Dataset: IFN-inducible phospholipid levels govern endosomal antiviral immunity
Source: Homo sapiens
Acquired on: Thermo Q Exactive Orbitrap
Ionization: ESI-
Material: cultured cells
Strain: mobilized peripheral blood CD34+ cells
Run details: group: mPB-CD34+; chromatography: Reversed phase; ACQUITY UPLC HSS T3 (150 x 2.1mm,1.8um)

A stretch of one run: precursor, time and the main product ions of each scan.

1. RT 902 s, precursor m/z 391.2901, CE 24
59.013;100

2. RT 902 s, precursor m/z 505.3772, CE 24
59.013;100
92.076;6
445.355;7
459.328;21
460.333;8

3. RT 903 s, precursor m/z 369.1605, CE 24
61.987;51
128.066;39
311.169;100
312.173;53
323.156;37

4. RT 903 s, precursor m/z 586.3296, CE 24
61.987;100
63.023;16
121.091;18
232.860;20
461.298;19

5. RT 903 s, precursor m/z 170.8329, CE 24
59.012;28
61.987;19
89.023;20
92.075;6
125.891;10
127.112;16
151.079;5
168.836;30
168.989;22
169.087;10
170.833;100

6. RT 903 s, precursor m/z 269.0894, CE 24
57.024;10
59.012;100
61.987;13
267.234;16

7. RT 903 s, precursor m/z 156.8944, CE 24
57.974;24
59.013;45
61.987;15
87.008;11
89.023;50
98.938;24
113.096;13
113.925;100
115.920;44
120.008;9
154.946;10
156.894;48

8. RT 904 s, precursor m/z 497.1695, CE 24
61.987;26
137.170;16
146.966;17
161.116;19
171.984;32
293.857;18
431.085;19
497.167;100

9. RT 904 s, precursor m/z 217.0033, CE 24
59.012;100
61.987;94
116.892;15
170.887;32
171.885;66
174.992;35
215.010;63
215.052;21
217.003;42

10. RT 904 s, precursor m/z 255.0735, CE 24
61.987;25
194.183;30
253.218;100

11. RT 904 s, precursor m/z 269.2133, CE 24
59.012;100
61.987;14
236.097;12
267.235;17
269.214;97

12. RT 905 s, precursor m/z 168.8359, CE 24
59.012;17
61.987;69
83.024;100
90.922;4
155.106;4
168.836;37

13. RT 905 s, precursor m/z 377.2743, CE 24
61.987;62
92.073;100
92.078;59
129.975;91
133.945;49
245.246;54

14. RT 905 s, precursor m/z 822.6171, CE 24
61.987;100
92.076;4
628.516;4

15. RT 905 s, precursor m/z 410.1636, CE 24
58.001;6
61.987;21
68.085;10
92.073;24
92.079;8
280.258;11
310.068;8
325.185;100
326.190;34
391.237;10
410.163;8

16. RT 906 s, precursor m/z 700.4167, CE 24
57.958;7
61.987;100
92.073;14
132.829;8
135.881;8
185.868;8
188.209;8
384.083;9
489.196;10
550.018;9

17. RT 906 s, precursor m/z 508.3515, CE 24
59.013;63
61.987;100
62.095;8
105.896;8
231.867;9
253.801;10

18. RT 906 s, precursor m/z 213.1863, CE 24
59.012;21
61.987;78
92.072;23
92.077;18
124.958;25
168.988;21
180.033;29
197.991;25
213.186;100

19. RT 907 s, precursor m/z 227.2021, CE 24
57.949;4
59.013;22
61.987;20
132.870;5
208.130;4
225.187;5
227.202;100

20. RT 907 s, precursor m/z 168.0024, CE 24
59.012;20
61.987;75
68.994;5
83.024;100
84.027;5
90.922;7
92.073;8
125.096;5
149.008;7

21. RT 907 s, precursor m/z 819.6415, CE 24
57.974;25
69.998;10
83.109;9
92.075;26
113.847;10
132.885;10
144.162;12
217.952;13
255.233;35
281.249;65
282.253;16
340.369;11
627.521;100
628.523;37
759.616;40
760.619;26

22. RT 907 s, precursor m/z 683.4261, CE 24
53.021;17
58.899;18
92.075;30
133.925;22
161.857;19
212.975;21
277.238;22
408.453;22
505.324;100
506.322;46
580.328;25

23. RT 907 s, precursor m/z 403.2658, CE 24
61.987;33
87.039;15
92.075;47
149.930;18
203.849;17
269.035;40
318.387;17
403.266;100

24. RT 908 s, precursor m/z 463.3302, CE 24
59.013;100
61.987;23
92.074;13
146.965;8
186.824;7
311.167;10

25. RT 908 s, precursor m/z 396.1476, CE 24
61.987;19
80.097;5
92.073;7
142.033;6
311.169;100
312.173;22
326.188;11
339.202;8
396.147;10

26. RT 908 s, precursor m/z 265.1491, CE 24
61.987;33
90.061;13
92.074;17
96.959;22
112.984;48
265.148;100

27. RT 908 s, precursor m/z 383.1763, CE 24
59.013;100
86.876;9
92.074;15
93.917;9
297.154;35
323.153;33
325.185;36

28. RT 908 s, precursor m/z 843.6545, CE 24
83.024;100
100.875;9
281.249;25
746.485;11
834.215;11

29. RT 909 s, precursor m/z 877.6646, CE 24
61.987;100
92.076;33
115.919;29
158.975;43
242.041;25
529.831;27
699.558;69

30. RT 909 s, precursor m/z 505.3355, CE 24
59.013;100
445.353;6
459.328;17
460.334;7
